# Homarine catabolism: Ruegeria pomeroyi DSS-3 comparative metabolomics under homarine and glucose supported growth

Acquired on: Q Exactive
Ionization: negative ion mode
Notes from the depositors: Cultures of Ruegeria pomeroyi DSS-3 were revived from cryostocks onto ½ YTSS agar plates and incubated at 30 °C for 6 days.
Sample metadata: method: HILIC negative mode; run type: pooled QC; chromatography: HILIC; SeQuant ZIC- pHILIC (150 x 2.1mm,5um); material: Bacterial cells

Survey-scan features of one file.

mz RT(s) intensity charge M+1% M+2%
68.9945 882 3.7e4 - - -
61.0022 883 9.6e4 - - -
161.0824 883 4.7e4 - - -
61.0268 883 4.4e4 - - -
165.0773 884 5.6e4 - - -
138.0299 884 5.4e4 - - -
94.9918 884 4.6e4 - - -
226.9083 884 4.2e4 - - -
147.0667 885 1.3e5 - - -
162.0777 885 5.0e4 - - -
135.0666 885 4.9e4 - - -
164.0821 885 4.5e4 - - -
98.0347 885 4.4e4 - - -
156.0558 885 4.2e4 - - -
135.0302 885 3.9e4 - - -
236.9117 886 5.6e4 - - -
228.0889 886 4.1e4 - - -
76.9868 887 4.8e4 - - -
92.0242 888 3.8e5 - - -
65.0132 888 3.7e5 - - -
120.0556 888 3.3e5 - - -
148.0507 888 3.2e5 - - -
136.0506 888 3.0e5 - - -
163.0617 888 2.8e5 - - -
122.0349 888 2.6e5 - - -
130.0400 888 2.3e5 - - -
150.0664 888 2.3e5 - - -
121.0508 888 2.2e5 - - -
157.0511 888 2.1e5 - - -
66.0085 888 2.0e5 - - -
107.0239 888 2.0e5 - - -
159.0668 888 1.8e5 - - -
95.0239 888 1.8e5 - - -
65.9973 888 1.7e5 - - -
175.0618 888 1.7e5 - - -
138.0663 888 1.5e5 - - -
186.0778 888 1.5e5 - - -
108.0191 888 1.4e5 - - -
121.0396 888 1.3e5 - - -
93.0082 888 1.3e5 - - -
